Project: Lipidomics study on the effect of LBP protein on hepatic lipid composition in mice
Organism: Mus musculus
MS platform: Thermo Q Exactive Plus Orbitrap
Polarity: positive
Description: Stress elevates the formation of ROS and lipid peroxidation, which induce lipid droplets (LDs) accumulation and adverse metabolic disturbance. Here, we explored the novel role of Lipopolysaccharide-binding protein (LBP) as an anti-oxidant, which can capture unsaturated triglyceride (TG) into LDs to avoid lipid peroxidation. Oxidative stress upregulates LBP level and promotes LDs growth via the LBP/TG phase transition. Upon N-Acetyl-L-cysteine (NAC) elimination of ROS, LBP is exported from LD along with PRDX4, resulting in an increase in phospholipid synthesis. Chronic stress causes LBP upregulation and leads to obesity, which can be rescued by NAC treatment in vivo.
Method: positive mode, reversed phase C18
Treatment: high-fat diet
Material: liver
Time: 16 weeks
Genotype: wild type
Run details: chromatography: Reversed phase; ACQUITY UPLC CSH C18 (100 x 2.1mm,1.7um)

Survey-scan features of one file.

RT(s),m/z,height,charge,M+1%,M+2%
1186,766.5846,1.0e5,-,-,-
1186,283.1549,1.0e5,-,-,-
1186,674.5790,8.2e4,-,-,-
1186,470.4091,7.6e4,-,-,-
1186,654.5708,7.1e4,-,-,-
1188,610.5439,1.8e5,-,-,-
1188,891.8172,1.1e5,-,-,-
1188,280.1637,9.4e4,-,-,-
1189,295.1548,8.4e4,-,-,-
1189,371.3172,7.5e4,-,-,-
1189,273.1708,7.3e4,-,-,-
1191,285.1553,1.3e5,-,-,-
1191,321.2430,7.6e4,-,-,-
1191,588.4776,7.4e4,-,-,-
1192,220.0151,7.8e4,-,-,-
1194,207.1025,8.1e4,-,-,-
1194,549.4904,7.7e4,-,-,-
1194,887.6885,7.6e4,-,-,-
1194,369.3011,7.4e4,-,-,-
1194,553.5130,7.2e4,-,-,-
1195,246.1711,8.0e4,-,-,-
1195,227.2073,8.0e4,-,-,-
1195,234.1347,8.0e4,-,-,-
1195,702.5400,7.8e4,-,-,-
1196,311.1275,3.4e5,-,-,-
1196,647.4628,8.9e4,-,-,-
1198,331.1618,5.0e5,-,-,-
1198,344.2443,7.8e4,-,-,-
1198,1054.3029,7.6e4,-,-,-
1198,408.3701,7.5e4,-,-,-
1199,251.1288,8.3e4,-,-,-
1202,300.2181,7.2e4,-,-,-
1203,982.2819,1.0e5,-,-,-
1206,874.7893,1.0e6,1,62,-
1206,902.8201,4.0e5,1,71,-
1206,879.7478,3.3e5,-,-,-
1206,900.8050,3.1e5,-,-,-
1206,872.7752,3.0e5,-,-,-
1206,305.1760,8.9e4,-,-,-
1206,685.4396,8.6e4,-,-,-
1206,205.0869,8.4e4,-,-,-
1207,339.2541,8.8e4,-,-,-
1209,404.3025,8.6e4,-,-,-
1209,340.2948,8.3e4,-,-,-
1209,323.1866,7.5e4,-,-,-
1209,272.2596,7.1e4,-,-,-
1210,283.1765,7.9e4,-,-,-
1210,518.3717,7.8e4,-,-,-
1210,640.5907,7.7e4,-,-,-
1211,571.4641,7.6e4,-,-,-
1213,1664.5003,1.1e5,-,-,-
1213,827.7140,1.0e5,-,-,-
1213,397.2966,7.4e4,-,-,-
1213,427.3804,7.3e4,-,-,-
1213,287.2422,7.1e4,-,-,-
1213,216.1605,7.1e4,-,-,-
1215,262.0515,3.3e5,-,-,-
1215,243.0205,2.7e5,-,-,-
1215,210.1346,1.8e5,-,-,-
1217,210.0809,1.9e5,-,-,-
1217,232.0626,1.4e5,-,-,-
1217,702.5410,7.9e4,-,-,-
1218,432.2826,1.9e5,-,-,-
1218,335.8702,1.4e5,-,-,-
1218,220.0403,7.1e4,-,-,-
1220,277.9115,4.2e5,-,-,-
1220,413.2682,2.0e5,-,-,-
1220,393.1020,1.4e5,-,-,-
1220,403.8584,9.9e4,-,-,-
1220,423.0661,8.9e4,-,-,-
1220,306.9746,8.6e4,-,-,-
1220,532.8340,8.0e4,-,-,-
1220,427.8064,7.7e4,-,-,-
1223,345.8992,5.8e5,1,14,-
1223,310.0100,2.0e5,-,-,-
1223,520.3357,1.7e5,-,-,-
1223,476.3090,1.7e5,-,-,-
1224,873.7357,1.5e6,1,57,22
1224,365.1073,1.4e6,1,16,-
1224,901.7666,8.8e5,1,52,19
1224,881.7669,7.0e5,1,57,-
1224,874.7906,6.9e5,1,54,-
1224,295.9581,6.8e5,1,8,-
1224,845.7045,6.0e5,1,66,22
1224,899.7519,4.7e5,1,57,-
1224,879.7496,3.4e5,-,-,-
1224,871.7200,3.3e5,-,-,-
1224,902.8212,3.0e5,-,-,-
1224,363.9457,2.4e5,-,-,-
1224,564.3622,2.0e5,-,-,-
1224,308.8599,1.7e5,-,-,-
1224,608.3893,1.7e5,-,-,-
1224,681.4963,7.6e4,-,-,-
1225,312.8901,1.7e5,-,-,-
1225,433.0954,1.4e5,-,-,-
1225,380.8781,7.4e4,-,-,-
1227,216.9240,4.2e5,-,-,-
1227,218.9211,1.6e5,-,-,-
1227,445.9859,1.1e5,-,-,-
1227,448.8660,8.9e4,-,-,-
1227,314.8868,8.6e4,-,-,-
1227,471.8464,8.0e4,-,-,-
1228,431.9340,1.8e5,-,-,-
1228,243.9431,8.7e4,-,-,-
1228,281.9060,8.0e4,-,-,-
1229,228.2699,1.9e5,-,-,-
1229,261.1324,1.3e5,-,-,-
1229,652.4161,1.2e5,-,-,-
1229,305.1586,8.3e4,-,-,-
1229,458.8334,7.3e4,-,-,-
1231,696.4425,8.2e4,-,-,-
1234,413.8872,4.2e5,1,18,-
1234,420.8874,3.7e5,-,-,-
1234,481.8753,3.2e5,1,17,-
1234,488.8755,2.7e5,-,-,-
1234,556.8635,2.6e5,-,-,-
1234,352.8993,2.2e5,-,-,-
1234,692.8393,1.7e5,-,-,-
1234,227.9562,1.5e5,-,-,-
1234,422.8842,1.1e5,-,-,-
1234,392.9959,1.0e5,-,-,-
1234,512.8232,9.9e4,-,-,-
1234,553.8575,9.6e4,-,-,-
1234,363.9317,8.9e4,-,-,-
1234,447.9072,8.7e4,-,-,-
1234,354.8964,7.4e4,-,-,-
1235,885.7932,1.6e6,1,65,-
1235,880.8374,1.6e6,1,58,17
1235,901.7672,7.7e5,1,57,-
1235,879.7461,4.8e5,-,-,-
1235,908.8704,3.3e5,-,-,-
1235,549.8632,3.0e5,-,-,-
1235,624.8520,2.2e5,-,-,-
1235,828.8156,1.3e5,-,-,-
1235,911.8085,1.3e5,-,-,-
1235,303.8992,9.4e4,-,-,-
1235,558.8609,8.9e4,-,-,-
1235,589.8566,8.8e4,-,-,-
1236,685.8391,1.4e5,-,-,-
1236,753.8273,1.1e5,-,-,-
1236,821.8146,9.6e4,-,-,-
1236,929.7974,7.8e4,-,-,-
1236,964.7907,7.3e4,-,-,-
1238,876.8063,1.7e6,1,58,-
1238,874.7909,1.2e6,1,60,-
1238,634.8803,7.4e5,1,9,-
1238,902.8215,4.9e5,1,62,-
1238,294.9405,4.2e5,-,-,-
1238,838.8435,3.8e5,1,14,-
1238,904.8358,3.3e5,-,-,-
1238,232.1169,3.1e5,-,-,-
1238,872.7761,3.0e5,-,-,-
1238,907.7782,2.2e5,-,-,-
1238,898.7931,1.7e5,-,-,-
1238,540.8930,1.5e5,-,-,-
1238,364.1233,9.2e4,-,-,-
1238,922.8018,7.8e4,-,-,-
1239,498.9041,1.5e6,1,7,-
1239,362.9281,1.4e6,-,-,-
1239,566.8918,1.2e6,1,8,-
1239,702.8681,7.0e5,1,13,-
1239,770.8556,5.5e5,1,13,-
1239,906.8315,2.9e5,-,-,-
1239,644.8359,2.4e5,-,-,-
1239,476.9093,2.0e5,-,-,-
1239,608.8811,1.9e5,-,-,-
1239,617.8513,1.4e5,-,-,-
1239,760.8271,1.4e5,-,-,-
1239,1042.8080,1.4e5,-,-,-
1239,612.8853,1.3e5,-,-,-
1239,718.8417,1.2e5,-,-,-
1239,650.8543,1.2e5,-,-,-
1239,848.8010,1.1e5,-,-,-
1239,1110.7954,1.0e5,-,-,-
1239,490.8726,9.7e4,-,-,-
1239,844.7976,8.4e4,-,-,-
1239,822.7991,8.2e4,-,-,-
1239,694.8368,7.3e4,-,-,-
1241,242.9269,3.3e5,-,-,-
1241,446.8901,2.8e5,-,-,-
1241,628.8631,2.5e5,-,-,-
1241,696.8508,2.0e5,-,-,-
1241,514.8782,2.0e5,-,-,-
1241,974.8190,1.7e5,-,-,-
1241,582.8655,1.7e5,-,-,-
1241,504.8618,1.6e5,-,-,-
1241,232.9092,1.4e5,-,-,-
1241,832.8266,1.2e5,-,-,-
1241,896.8031,1.1e5,-,-,-
1241,916.7877,9.8e4,-,-,-
1241,708.8238,9.3e4,-,-,-
1241,786.8289,9.3e4,-,-,-
1241,776.8097,7.9e4,-,-,-
1241,748.8603,7.8e4,-,-,-
1241,414.8707,7.2e4,-,-,-
1241,472.9049,7.1e4,-,-,-
1241,968.8019,7.1e4,-,-,-
1242,424.8990,5.9e5,-,-,-
1242,440.8717,5.4e5,-,-,-
1242,492.8870,4.7e5,-,-,-
